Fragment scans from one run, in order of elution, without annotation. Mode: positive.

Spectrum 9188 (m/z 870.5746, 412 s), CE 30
119.0851 260
159.1156 196
170.0582 666
173.1335 208
184.0732 999
359.2607 242
415.0963 219
485.9381 225
643.4724 857
685.7386 276

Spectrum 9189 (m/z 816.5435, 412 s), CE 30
184.0731 999
185.0764 279
186.0781 145

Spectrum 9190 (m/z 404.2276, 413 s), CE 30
75.4069 323
88.1119 999
94.9339 367
128.1985 343
132.6687 328
150.7458 319
285.2424 520

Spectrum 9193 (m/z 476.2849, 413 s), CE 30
60.3354 633
70.2744 484
88.1119 999
96.6856 468
98.9759 493
151.4608 570
178.3454 457
203.7476 499

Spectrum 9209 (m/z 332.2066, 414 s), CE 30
65.9834 801
72.9250 819
83.9205 736
122.8387 770
169.0856 889
192.1671 999
241.9967 751
258.0054 844
261.0049 834
293.9215 726

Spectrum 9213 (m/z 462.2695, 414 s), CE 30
88.1118 999
110.0150 637
160.0688 630
195.0794 739

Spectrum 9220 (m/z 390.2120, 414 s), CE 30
114.0642 97
149.0230 999
167.0335 205
169.0869 102
203.0676 93
335.8936 111

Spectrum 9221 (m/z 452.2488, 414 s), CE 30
89.0596 999
135.8923 559
269.2156 641
303.8383 687
346.2454 664
417.1385 709
436.9659 549

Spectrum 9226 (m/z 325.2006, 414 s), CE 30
80.9865 850
103.3382 725
121.1012 999
169.0847 914

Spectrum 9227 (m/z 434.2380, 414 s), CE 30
69.7918 630
74.0965 971
84.6755 656
88.1125 999
90.2082 607
123.3245 599
124.4333 678
159.5929 639
204.4588 632
251.1582 783

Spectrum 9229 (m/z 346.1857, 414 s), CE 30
52.0758 999
54.9906 898
123.0812 901
168.1319 939
257.1822 847
315.1305 925

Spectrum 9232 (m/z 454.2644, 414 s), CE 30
79.9439 935
80.0307 708
240.7953 918
246.9906 859
291.7503 999

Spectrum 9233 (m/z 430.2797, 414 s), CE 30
51.1131 554
56.5999 500
58.4760 542
63.2394 500
70.2481 486
77.9931 626
83.7527 492
88.1120 999
121.4875 527
366.3872 541

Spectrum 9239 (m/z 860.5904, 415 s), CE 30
184.0731 999
802.5443 53

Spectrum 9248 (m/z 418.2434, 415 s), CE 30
74.0964 498
88.1119 999
367.2215 425

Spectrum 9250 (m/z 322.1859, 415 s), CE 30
57.8542 778
97.0635 880
111.4460 907
112.3909 796
115.3011 843
141.6767 866
173.8569 999
189.7419 768
193.9097 833
197.3432 789

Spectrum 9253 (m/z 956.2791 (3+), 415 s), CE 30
202.1073 174
216.1233 383
284.1845 110
285.1829 178
622.6122 115
659.4409 129
956.2795 999
990.6866 139
1284.8181 146
1755.8705 126

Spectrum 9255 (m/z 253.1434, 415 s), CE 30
85.6609 999
137.3317 910
183.7692 827

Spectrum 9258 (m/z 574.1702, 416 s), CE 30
76.9456 921
248.8456 839
391.9197 999
458.4988 831

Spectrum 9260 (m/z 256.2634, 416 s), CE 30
50.0340 180
71.9055 198
91.6255 176
117.1646 193
256.2632 999

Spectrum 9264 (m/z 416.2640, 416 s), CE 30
88.1121 999
139.8208 499
216.2022 471
316.0193 471

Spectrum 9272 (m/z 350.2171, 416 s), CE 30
51.0558 946
53.6758 953
59.2948 913
76.3102 961
225.1250 916
338.1101 999

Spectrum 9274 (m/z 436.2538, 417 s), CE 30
149.0229 999
167.0349 220
263.1624 206
331.7213 198

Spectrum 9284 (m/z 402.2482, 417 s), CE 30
56.0092 457
88.1117 999
238.2333 469

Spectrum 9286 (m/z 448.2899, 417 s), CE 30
60.6314 199
88.1118 999
97.0647 208
105.0880 206
228.3088 221

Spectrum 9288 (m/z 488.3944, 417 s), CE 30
59.0602 558
88.1121 999
122.1134 420
353.3589 425

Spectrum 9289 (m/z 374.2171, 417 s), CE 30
59.0603 511
88.1121 999
137.7642 456
138.4883 424
222.3103 501
290.3362 487
317.6125 440

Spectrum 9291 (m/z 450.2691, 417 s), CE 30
58.9407 529
81.0109 467
88.1120 999
101.0600 806
283.0935 576
382.0677 543

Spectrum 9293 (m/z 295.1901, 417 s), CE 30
53.7919 917
75.3614 890
206.2090 999
212.1961 882

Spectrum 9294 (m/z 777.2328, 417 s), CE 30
184.0732 999
185.0768 63
356.0728 43

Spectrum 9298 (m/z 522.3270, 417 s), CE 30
74.9882 805
75.4690 875
99.9009 914
110.6359 999
126.1745 908
378.3877 972

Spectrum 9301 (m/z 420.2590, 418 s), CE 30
269.1791 989
338.1510 868
341.1814 936
385.1269 999

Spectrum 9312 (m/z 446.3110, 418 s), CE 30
63.9860 95
88.1123 276
234.9577 89
386.3421 999

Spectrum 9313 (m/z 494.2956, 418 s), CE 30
103.7634 912
105.9520 999
154.2699 901
162.1775 863

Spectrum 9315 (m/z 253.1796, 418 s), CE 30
120.4951 999

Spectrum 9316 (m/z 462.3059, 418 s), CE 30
88.1120 999
99.0443 484
117.0342 454
162.8447 549
264.8411 440
383.0201 447

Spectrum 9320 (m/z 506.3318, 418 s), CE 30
88.1121 999
187.0478 633
368.1292 688
445.7846 614

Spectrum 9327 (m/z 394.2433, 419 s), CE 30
52.9769 862
91.9968 945
95.9760 999
183.9369 971
261.1101 910

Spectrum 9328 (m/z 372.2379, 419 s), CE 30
72.8837 512
88.1118 999
169.7200 470
171.6581 495

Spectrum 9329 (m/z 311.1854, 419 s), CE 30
106.2931 789
253.3226 999
266.9637 817

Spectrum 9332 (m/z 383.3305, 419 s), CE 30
100.1119 327
101.4526 252
133.0759 814
383.3284 999

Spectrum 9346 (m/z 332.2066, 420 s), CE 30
51.9395 766
108.6423 758
169.0861 999
244.4062 774

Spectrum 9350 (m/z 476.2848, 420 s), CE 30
61.4625 999
111.8881 972
132.5969 971
155.4426 956
188.6398 983

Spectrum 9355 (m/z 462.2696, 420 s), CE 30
54.6479 662
71.1637 656
81.4100 707
85.2464 659
88.1118 999
206.4530 681
384.3002 689
454.5578 766

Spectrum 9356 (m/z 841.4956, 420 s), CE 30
118.0889 54
162.9558 142
184.0731 999
185.0771 101
325.3968 54
658.4409 50
702.6147 43

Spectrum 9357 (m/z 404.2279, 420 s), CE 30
58.8630 515
88.1119 999
102.6205 600
271.7831 606
322.8477 563

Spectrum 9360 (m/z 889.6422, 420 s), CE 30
110.6480 158
184.0724 999

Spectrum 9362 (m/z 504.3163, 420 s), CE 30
76.0144 671
88.1121 861
97.0644 579
449.8795 999

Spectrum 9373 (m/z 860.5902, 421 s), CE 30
184.0730 999
802.5406 50

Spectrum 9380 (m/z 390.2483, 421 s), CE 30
71.0855 151
149.0231 999
167.0346 111
169.0863 126
234.0804 105

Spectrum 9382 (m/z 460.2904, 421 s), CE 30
81.8897 126
88.1120 150
132.1330 130
159.0645 999
167.1951 119
383.3158 479

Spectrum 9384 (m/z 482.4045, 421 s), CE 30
89.0597 999
110.1407 377
133.0456 390
133.0853 581
166.8428 346
283.1761 676
354.2728 372

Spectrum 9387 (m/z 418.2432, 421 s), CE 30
60.8939 883
84.1199 941
145.9085 999
161.2102 851
165.9611 849

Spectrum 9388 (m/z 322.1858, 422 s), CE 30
79.0102 884
122.9866 999
223.7847 801
277.0334 833

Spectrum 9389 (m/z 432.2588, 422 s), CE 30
53.4054 722
60.2470 726
88.1120 999
114.3548 951
252.9038 902

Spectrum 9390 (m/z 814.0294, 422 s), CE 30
86.0962 66
146.9814 50
184.0731 999
641.4583 56

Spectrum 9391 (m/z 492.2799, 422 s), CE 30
53.9185 861
61.0768 908
93.0216 922
297.8088 973
302.8598 999

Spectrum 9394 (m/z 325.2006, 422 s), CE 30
53.2228 864
54.0582 999
91.6718 884

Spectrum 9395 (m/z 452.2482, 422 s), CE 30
54.1984 970
64.4284 978
189.6020 884
440.2763 999

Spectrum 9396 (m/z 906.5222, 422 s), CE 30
146.9821 340
154.1237 91
184.0739 346
301.2765 94
641.4530 999
641.5768 116
642.4567 91
765.4461 255
824.5159 354

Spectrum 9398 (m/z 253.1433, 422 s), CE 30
62.9663 834
83.0183 883
85.9371 851
196.9886 999

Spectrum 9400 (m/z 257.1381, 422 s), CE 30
52.9822 948
242.1699 999

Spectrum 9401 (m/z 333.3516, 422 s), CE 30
79.9838 634
85.0643 471
95.0855 668
97.0643 999
300.1617 536

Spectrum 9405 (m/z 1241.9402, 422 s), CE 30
184.0732 999
185.2206 50
234.9461 56
485.9651 56
724.2972 50

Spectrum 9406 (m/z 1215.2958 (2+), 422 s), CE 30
184.0731 999
500.3095 76
524.3132 125
641.4589 242
642.4596 157
765.4511 128
802.5408 86
803.5483 69
824.5219 164
825.5224 103

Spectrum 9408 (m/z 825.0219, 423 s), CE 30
146.9816 712
184.0732 165
619.4736 67
641.4537 999
642.4572 489
765.4460 189
766.4498 104

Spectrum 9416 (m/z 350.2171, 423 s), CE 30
53.0433 992
69.3556 948
81.3567 929
87.1327 843
105.0366 918
116.0598 933
133.3319 932
149.2598 999
206.6981 908
317.6132 989

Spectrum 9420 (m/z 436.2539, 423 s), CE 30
57.5512 533
71.2751 521
93.6326 505
102.9006 568
149.0230 999
160.8940 542

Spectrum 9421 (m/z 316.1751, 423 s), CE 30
97.9161 663
102.0918 999
111.0437 944
184.8694 738

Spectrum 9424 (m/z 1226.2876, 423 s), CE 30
146.9819 555
184.0738 86
641.4528 999
642.4554 603
643.4598 103
765.4395 311
766.4490 163
824.5294 286
825.5226 180
826.5191 100

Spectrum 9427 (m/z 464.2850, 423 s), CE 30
63.9837 832
77.0177 847
190.0909 944
244.0494 964
333.8531 999

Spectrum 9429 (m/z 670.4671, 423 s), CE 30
99.0467 419
119.0849 999
234.8446 386
322.8774 430
356.7862 409

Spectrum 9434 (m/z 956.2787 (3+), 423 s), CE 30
202.1078 304
216.1236 510
285.1820 144
385.2676 98
485.2870 184
658.9426 117
828.5219 139
855.2222 100
956.2841 999
1285.3406 105

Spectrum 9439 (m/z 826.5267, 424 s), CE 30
146.9817 162
184.0732 999
642.4574 104
643.4612 259
767.4507 60
826.5250 44

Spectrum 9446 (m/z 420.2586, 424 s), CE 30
59.3002 846
89.1227 847
95.8954 999
103.3169 989
151.7453 939

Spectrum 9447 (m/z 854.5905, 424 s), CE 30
184.0731 999
621.8110 41

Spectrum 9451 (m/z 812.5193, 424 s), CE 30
86.0965 54
146.9815 97
184.0731 999
629.4540 114

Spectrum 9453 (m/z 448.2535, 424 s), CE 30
54.9238 517
76.9223 506
88.1118 999
346.2820 470

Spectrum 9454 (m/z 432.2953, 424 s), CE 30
65.0040 530
74.0966 553
88.1119 999
123.0806 794
377.2841 601

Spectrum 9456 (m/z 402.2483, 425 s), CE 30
59.9616 964
77.8828 941
88.1118 999
365.0078 874

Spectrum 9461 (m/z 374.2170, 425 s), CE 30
71.9179 999
81.0005 754
181.9937 828
202.0889 860
359.3423 804

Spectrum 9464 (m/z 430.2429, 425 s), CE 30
58.9995 529
65.0953 515
88.1120 999
108.0134 502
119.8969 503
328.0606 509

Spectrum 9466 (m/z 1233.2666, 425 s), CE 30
184.0735 999
330.6656 252
344.3111 265
455.4683 314
524.3153 416
525.3171 356

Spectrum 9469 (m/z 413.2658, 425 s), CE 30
58.9744 367
101.8802 308
325.0452 335
413.2650 999

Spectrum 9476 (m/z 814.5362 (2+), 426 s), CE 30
184.0731 999
641.4511 43

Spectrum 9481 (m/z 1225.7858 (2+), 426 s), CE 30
301.8691 87
342.3791 76
641.4548 999
642.4587 379
765.4413 460
766.4496 206
824.5220 673
825.5297 286

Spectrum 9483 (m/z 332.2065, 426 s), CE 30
52.1017 699
105.4235 824
166.6205 739
169.0851 999
171.0996 799

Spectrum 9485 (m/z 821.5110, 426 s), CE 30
86.0965 77
184.0732 999
185.0777 98
500.3115 60
524.3145 131
653.0995 53

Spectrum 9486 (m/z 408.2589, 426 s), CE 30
56.2440 942
212.0106 888
258.4039 995
369.9766 999

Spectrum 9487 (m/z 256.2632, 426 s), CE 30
119.0740 157
128.1133 161
194.0092 193
256.2633 999

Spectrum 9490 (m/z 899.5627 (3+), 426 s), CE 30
202.1082 329
216.1228 925
285.1825 201
298.2008 180
485.2840 175
499.3044 198
533.3365 194
899.5600 999
1199.7319 151
1200.2450 314

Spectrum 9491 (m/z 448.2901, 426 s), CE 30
57.2790 338
88.1119 999
247.2843 263
273.4842 286

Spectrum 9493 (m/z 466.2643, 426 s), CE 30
58.2823 721
90.6388 885
153.9272 899
191.6257 999
218.0550 780

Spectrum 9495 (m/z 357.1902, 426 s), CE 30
104.9640 972
104.9728 895
137.1053 940
242.8370 999

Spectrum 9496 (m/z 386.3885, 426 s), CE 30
50.9514 376
64.9127 436
88.1119 999
97.0648 552
125.9619 421
149.1037 466

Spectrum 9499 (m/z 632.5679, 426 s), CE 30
99.8125 986
117.9127 996
195.7588 976
298.6062 961
332.6468 968
506.6835 999

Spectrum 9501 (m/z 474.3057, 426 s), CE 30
51.7794 486
88.1119 999
95.9074 485
116.7947 581
360.5120 530

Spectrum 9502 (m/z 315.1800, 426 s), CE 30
54.9670 799
62.7416 840
102.6159 769
107.4640 999
153.6959 888
182.7993 886
199.1866 817
259.4854 786

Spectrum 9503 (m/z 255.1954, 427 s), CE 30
50.9279 870
80.0328 878
84.1179 897
96.0732 857
101.0842 945
124.1654 863
137.0955 968
138.9793 999
151.1808 943
194.1569 950

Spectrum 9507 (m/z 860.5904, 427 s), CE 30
184.0731 999
802.5421 48

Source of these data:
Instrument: Thermo Orbitrap ID-X Tribrid
Method: positive mode lipidomics, C18
Run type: pooled QC
Sample: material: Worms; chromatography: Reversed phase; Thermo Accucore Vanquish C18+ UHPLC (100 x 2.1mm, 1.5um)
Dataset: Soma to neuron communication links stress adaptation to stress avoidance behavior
